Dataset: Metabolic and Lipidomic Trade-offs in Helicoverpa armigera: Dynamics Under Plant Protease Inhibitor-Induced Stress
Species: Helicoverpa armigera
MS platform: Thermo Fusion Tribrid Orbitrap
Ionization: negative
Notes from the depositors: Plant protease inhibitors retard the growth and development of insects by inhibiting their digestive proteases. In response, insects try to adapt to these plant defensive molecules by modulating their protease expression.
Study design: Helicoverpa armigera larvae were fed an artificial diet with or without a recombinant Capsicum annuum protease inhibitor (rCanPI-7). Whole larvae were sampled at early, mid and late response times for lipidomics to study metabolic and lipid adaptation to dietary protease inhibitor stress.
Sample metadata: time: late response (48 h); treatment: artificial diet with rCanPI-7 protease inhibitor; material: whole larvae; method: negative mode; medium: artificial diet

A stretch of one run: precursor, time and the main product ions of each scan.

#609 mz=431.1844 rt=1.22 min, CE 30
'90.9757' '7', '96.9697' '9', '164.0587' '6', '181.8148' '7', '220.0496' '7', '221.7698' '8', '293.2123' '8', '311.2231' '100', '344.2351' '6', '355.1683' '59', '362.3497' '7', '385.1791' '47', '395.2444' '49'.

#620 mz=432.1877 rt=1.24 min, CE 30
'312.2259' '100', '356.1711' '63', '375.2940' '30', '405.4620' '28'.

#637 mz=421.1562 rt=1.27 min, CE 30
'97.9585' '36', '117.9700' '39', '127.0511' '87', '145.0614' '100', '229.9290' '34', '279.7053' '32', '387.7764' '37'.

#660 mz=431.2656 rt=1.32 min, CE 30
'96.9693' '30', '152.9960' '41', '238.1492' '26', '293.2129' '50', '311.2232' '94', '355.1682' '100', '385.1782' '77', '395.2448' '41'.

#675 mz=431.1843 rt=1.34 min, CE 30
'89.0244' '32', '101.9678' '33', '113.0959' '33', '145.0096' '27', '148.8835' '34', '152.9955' '49', '259.1141' '33', '293.2126' '45', '311.2233' '100', '355.1690' '65', '369.2450' '39', '403.8684' '37', '422.4202' '34'.

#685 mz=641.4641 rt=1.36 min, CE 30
'92.0423' '6', '122.8611' '6', '171.1025' '8', '183.1390' '8', '201.2404' '6', '277.2171' '21', '289.2959' '6', '295.0294' '6', '313.2387' '100', '329.2331' '21', '354.9683' '7', '407.6794' '6', '439.3819' '8', '641.4644' '98'.

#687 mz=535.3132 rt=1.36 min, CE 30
'88.0544' '18', '109.1067' '18', '148.8190' '35', '148.8307' '100', '148.8432' '44', '154.9201' '17', '423.2868' '38', '446.8193' '21', '499.6954' '19'.

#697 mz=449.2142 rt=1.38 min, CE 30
'112.9856' '48', '129.0917' '8', '158.9919' '3', '168.9925' '3', '183.1387' '5', '201.1135' '4', '223.0951' '24', '223.1319' '3', '250.3021' '3', '297.1534' '11', '313.2178' '4', '313.2386' '100', '317.2106' '16', '335.2207' '43'.

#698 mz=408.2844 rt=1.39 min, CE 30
'88.9229' '6', '151.9059' '5', '161.8533' '6', '194.8985' '5', '225.9884' '5', '270.0564' '7', '341.0984' '6', '381.1087' '6', '408.2840' '100'.

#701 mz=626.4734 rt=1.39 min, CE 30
'154.0622' '12', '183.1379' '5', '223.1332' '6', '294.2938' '5', '311.2230' '19', '312.2263' '20', '313.2386' '91', '314.2419' '100', '402.2205' '6', '422.2320' '6', '539.8585' '5', '600.5612' '5'.

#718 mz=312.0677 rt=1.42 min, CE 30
'99.9257' '84', '139.1125' '18', '140.1159' '17', '171.1026' '62', '172.1059' '69', '185.1181' '14', '197.1182' '16', '198.1215' '22', '200.1365' '10', '202.1165' '10', '211.1340' '26', '212.1373' '52', '276.2054' '20', '294.2157' '100'.

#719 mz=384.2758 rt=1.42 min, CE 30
'143.0593' '22', '148.8296' '100', '183.9576' '20', '213.0493' '24', '234.2888' '21'.

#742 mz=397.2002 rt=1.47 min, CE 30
'171.1025' '3', '183.1388' '8', '201.1132' '34', '277.2177' '5', '295.2278' '8', '313.2387' '100'.

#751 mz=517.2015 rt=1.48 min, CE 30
'112.9855' '76', '148.8134' '16', '148.8193' '17', '148.8307' '39', '148.8377' '14', '148.8429' '14', '148.8492' '14', '223.0957' '37', '277.2171' '20', '278.2200' '21', '297.1531' '13', '313.2387' '100', '317.2101' '15', '335.2210' '50'.

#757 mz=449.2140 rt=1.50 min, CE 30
'112.9855' '40', '201.1125' '7', '223.0953' '45', '251.2016' '16', '252.2050' '41', '295.2273' '5', '297.1533' '4', '299.2000' '7', '313.2385' '100', '317.2090' '14', '335.2208' '39', '342.9367' '4', '381.2262' '5', '428.5211' '4'.

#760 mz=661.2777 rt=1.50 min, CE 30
'78.9588' '15', '152.9957' '100', '171.0064' '76', '241.0124' '4', '277.2178' '11', '279.2332' '8', '307.0010' '4', '311.3063' '4', '315.0494' '6', '433.2365' '20', '445.2773' '4', '593.2729' '20', '600.8552' '4', '661.2806' '4'.

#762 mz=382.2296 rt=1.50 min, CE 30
'97.9367' '4', '129.0922' '5', '171.0325' '4', '201.1130' '13', '202.1166' '20', '223.0952' '17', '224.0986' '26', '251.1351' '4', '263.2199' '5', '296.2313' '10', '314.2420' '100', '318.2139' '16', '336.2244' '8', '352.2491' '13'.

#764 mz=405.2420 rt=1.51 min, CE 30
'78.9588' '100', '86.9541' '60', '97.0860' '56', '119.9868' '61', '185.0704' '86', '296.9210' '61', '304.2687' '70'.

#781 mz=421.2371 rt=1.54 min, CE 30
'97.0928' '45', '127.0510' '41', '145.0610' '42', '160.2050' '44', '235.9299' '37', '291.2461' '44', '353.2445' '100', '367.0786' '42', '402.8449' '41', '415.3069' '44'.

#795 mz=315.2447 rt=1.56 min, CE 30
'127.1127' '18', '129.0919' '8', '155.1077' '10', '171.1027' '19', '183.1391' '16', '184.1424' '14', '185.1447' '14', '201.1136' '27', '202.1168' '50', '203.1181' '62', '279.2355' '9', '295.2276' '8', '297.2450' '100', '313.2385' '67'.

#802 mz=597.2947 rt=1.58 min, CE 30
'152.9957' '100', '153.9991' '20', '154.9999' '24', '223.0015' '13', '241.0119' '24', '242.0152' '11', '243.0163' '14', '279.2330' '48', '280.2365' '37', '281.2394' '38', '315.0486' '21', '316.0525' '19', '317.0536' '21', '597.2950' '88'.

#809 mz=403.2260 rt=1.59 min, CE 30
'114.8550' '90', '154.1239' '93', '159.1064' '89', '191.1124' '100'.

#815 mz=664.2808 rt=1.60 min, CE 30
'148.8197' '6', '148.8253' '6', '148.8313' '17', '148.8436' '7', '148.8495' '6', '152.9958' '56', '241.0119' '17', '242.0148' '6', '279.2327' '18', '280.2363' '28', '315.0490' '23', '316.0522' '12', '595.2896' '5', '596.2928' '100'.

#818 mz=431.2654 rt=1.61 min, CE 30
'78.9588' '8', '152.9958' '100', '171.0063' '5', '277.2170' '3', '293.2119' '13'.

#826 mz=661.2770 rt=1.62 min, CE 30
'78.9590' '21', '152.9957' '100', '170.8833' '6', '171.0064' '87', '226.9289' '6', '227.0329' '8', '279.2342' '18', '302.8279' '6', '407.8459' '7', '433.2365' '15', '569.4951' '6', '593.2768' '9', '605.3996' '7', '661.2777' '7'.

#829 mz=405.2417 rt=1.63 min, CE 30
'78.1323' '17', '123.7071' '17', '160.7688' '22', '173.4905' '100', '277.3648' '18', '309.9693' '17', '392.0872' '17', '398.5685' '21'.

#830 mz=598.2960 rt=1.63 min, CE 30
'152.9957' '95', '153.9990' '19', '155.0000' '43', '241.0114' '16', '242.0154' '18', '243.0161' '19', '279.2330' '36', '280.2369' '51', '281.2394' '32', '282.2425' '22', '316.0525' '14', '317.0533' '21', '318.0561' '12', '598.2979' '100'.

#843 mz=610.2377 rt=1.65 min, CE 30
'152.9958' '19', '262.0099' '5', '277.2174' '100', '280.0206' '4', '455.2192' '8', '474.2631' '24', '542.2508' '30'.

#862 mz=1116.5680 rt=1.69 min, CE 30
'85.0348' '3', '152.9958' '57', '200.1125' '4', '241.0123' '15', '266.9539' '4', '279.2326' '26', '315.0490' '24', '433.2359' '6', '460.7099' '4', '536.7136' '4', '595.2891' '100', '595.3392' '6', '669.1719' '4'.

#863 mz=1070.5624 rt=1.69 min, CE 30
'148.8187' '4', '148.8293' '6', '148.8400' '6', '148.8500' '3', '152.9958' '38', '223.0016' '3', '241.0119' '18', '279.2332' '25', '315.0488' '19', '595.2894' '100'.

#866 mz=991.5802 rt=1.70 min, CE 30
'277.2173' '100', '474.2627' '14'.

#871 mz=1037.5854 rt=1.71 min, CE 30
'78.9588' '4', '152.9957' '100', '171.0064' '6', '433.2361' '66', '520.2681' '15'.

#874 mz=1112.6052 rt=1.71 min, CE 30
'152.9958' '41', '190.8251' '3', '223.0012' '5', '241.0116' '15', '279.2333' '26', '315.0485' '21', '348.1454' '3', '354.9557' '3', '414.3387' '3', '595.2894' '100', '694.4976' '4', '718.4921' '3'.

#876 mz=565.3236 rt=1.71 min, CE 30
'100.9336' '19', '158.9755' '12', '277.2177' '39', '278.2208' '100', '279.2237' '58', '280.2263' '46', '505.3034' '16'.

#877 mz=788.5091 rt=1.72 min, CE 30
'277.2173' '100', '312.1713' '3', '474.2634' '14'.

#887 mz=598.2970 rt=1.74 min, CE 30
'152.9957' '92', '153.9991' '14', '154.9999' '27', '241.0114' '14', '242.0150' '16', '243.0157' '15', '279.2328' '21', '280.2365' '59', '281.2390' '19', '282.2421' '16', '315.0494' '14', '316.0511' '13', '317.0546' '26', '598.2972' '100'.

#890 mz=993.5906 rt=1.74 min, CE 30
'223.9853' '4', '275.2444' '4', '277.2173' '100', '278.2207' '97', '279.2237' '22', '392.7183' '4', '405.0692' '5', '452.8888' '5', '474.2624' '9', '475.2662' '8', '476.2776' '21'.

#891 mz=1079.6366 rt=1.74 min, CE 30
'242.0795' '3', '277.2174' '100', '502.2943' '42'.

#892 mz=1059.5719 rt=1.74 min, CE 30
'77.0430' '3', '148.1158' '4', '152.9956' '12', '192.9873' '4', '277.2174' '100', '279.2315' '4', '455.2195' '7', '474.2629' '42', '542.2501' '38', '668.1156' '4', '818.2610' '4', '869.1644' '4'.

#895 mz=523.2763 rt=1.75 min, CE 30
'78.9589' '9', '148.8160' '6', '148.8267' '5', '148.8362' '11', '148.8468' '7', '148.8570' '4', '152.9958' '100', '153.9991' '28', '155.0000' '59', '156.0035' '9', '171.0066' '5', '434.2420' '4', '435.2420' '4', '436.2451' '21'.

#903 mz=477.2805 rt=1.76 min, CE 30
'78.9589' '10', '96.9693' '2', '152.9958' '25', '153.9993' '3', '171.0063' '19', '172.0098' '2', '214.0478' '1', '216.0531' '2', '277.2174' '14', '278.2208' '49', '279.2238' '31', '280.2263' '40', '403.2448' '9', '477.2819' '100'.

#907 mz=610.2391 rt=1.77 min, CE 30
'152.9957' '16', '214.0485' '3', '262.0094' '4', '277.2174' '100', '280.0209' '3', '455.2182' '6', '474.2626' '25', '542.2498' '20'.

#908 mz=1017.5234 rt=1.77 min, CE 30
'87.9804' '4', '129.9435' '5', '152.9957' '100', '187.9867' '5', '277.2171' '9', '298.1025' '5', '406.6625' '6', '433.2361' '50', '448.8108' '5', '520.2682' '12', '542.2500' '53', '633.7715' '5'.

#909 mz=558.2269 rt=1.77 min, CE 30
'152.9957' '18', '196.0377' '3', '277.2174' '100', '474.2618' '5'.

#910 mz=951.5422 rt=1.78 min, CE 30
'106.0447' '5', '108.9234' '4', '110.9889' '5', '277.2173' '100', '278.2210' '81', '279.2234' '28', '398.7732' '5', '407.4298' '6', '474.2649' '8', '475.2673' '14', '476.2772' '43', '790.7362' '6'.

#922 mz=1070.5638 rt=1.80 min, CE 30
'152.9957' '34', '170.9006' '3', '171.7974' '4', '172.8245' '4', '241.0112' '16', '276.0088' '3', '279.2331' '31', '315.0486' '16', '347.0926' '4', '353.1703' '4', '595.2891' '100', '615.1484' '4', '746.3566' '4', '910.3878' '4'.

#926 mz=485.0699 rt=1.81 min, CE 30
'96.9924' '13', '152.9842' '19', '230.9782' '50', '240.9990' '40', '248.9888' '96', '259.0090' '23', '268.9937' '26', '289.0002' '48', '307.0109' '100', '309.0067' '46', '327.0166' '55', '347.0216' '19', '367.0286' '99', '387.0348' '71'.

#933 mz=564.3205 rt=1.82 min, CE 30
'224.0695' '3', '277.2175' '84', '278.2208' '100', '279.2236' '94', '504.3002' '24'.

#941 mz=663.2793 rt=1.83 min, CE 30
'96.0926' '4', '139.1321' '4', '152.9958' '49', '171.0063' '5', '202.8907' '4', '223.0005' '4', '241.0121' '22', '270.1823' '4', '275.9305' '4', '279.2330' '43', '287.9377' '4', '315.0486' '22', '595.2894' '100', '635.4524' '4'.

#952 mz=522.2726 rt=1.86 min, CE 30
'78.9589' '5', '152.9958' '100', '153.9991' '23', '155.0000' '30', '171.0063' '4', '434.2402' '6', '435.2420' '22'.

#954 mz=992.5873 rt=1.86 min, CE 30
'114.8577' '4', '219.9821' '4', '243.1931' '4', '246.7440' '4', '277.2174' '100', '278.2207' '53', '408.8242' '5', '426.5241' '4', '427.0681' '4', '474.2621' '21', '475.2660' '15', '627.5745' '4', '765.1284' '4', '903.5580' '4'.

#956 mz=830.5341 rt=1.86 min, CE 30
'196.0378' '4', '277.2174' '100', '474.2628' '21'.

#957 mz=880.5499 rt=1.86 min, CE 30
'89.0864' '3', '95.9617' '3', '116.9043' '3', '196.0378' '4', '277.2173' '100', '295.2283' '3', '346.0689' '3', '407.3729' '4', '474.2631' '23', '750.9449' '3'.

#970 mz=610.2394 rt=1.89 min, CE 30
'152.9958' '23', '196.0380' '4', '262.0103' '6', '277.2174' '100', '280.0207' '6', '455.2201' '8', '474.2628' '44', '542.2508' '31'.

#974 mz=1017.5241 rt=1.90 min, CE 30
'152.9958' '100', '365.9708' '12', '407.4921' '11', '433.2362' '68', '542.2488' '44', '592.3820' '10', '733.4931' '10', '832.3781' '9', '973.8759' '11'.

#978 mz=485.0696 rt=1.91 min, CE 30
'152.9839' '16', '230.9778' '47', '240.9991' '44', '248.9886' '90', '257.0140' '16', '259.0093' '24', '268.9941' '26', '289.0006' '51', '307.0108' '98', '309.0069' '60', '327.0171' '76', '347.0221' '26', '367.0283' '100', '387.0347' '52'.

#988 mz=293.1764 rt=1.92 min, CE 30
'96.9600' '51', '99.0813' '3', '113.0970' '10', '192.1154' '4', '220.1469' '34', '221.1547' '83', '236.1055' '48', '293.1794' '100'.

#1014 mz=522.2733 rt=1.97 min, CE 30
'78.9588' '6', '152.9957' '100', '153.9992' '25', '155.0000' '28', '171.0059' '5', '434.2411' '5', '435.2425' '20'.

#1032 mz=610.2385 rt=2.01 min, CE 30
'152.9958' '35', '194.1937' '3', '196.0379' '3', '262.0100' '11', '277.2174' '100', '279.2325' '10', '280.0203' '8', '401.1035' '3', '455.2184' '10', '474.2623' '40', '542.2510' '41'.

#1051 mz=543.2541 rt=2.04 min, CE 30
'96.9147' '6', '152.9957' '38', '192.9879' '5', '222.2128' '5', '231.9462' '4', '271.3042' '4', '277.2175' '34', '278.2207' '100', '458.7592' '6', '475.2676' '16', '543.2535' '11'.
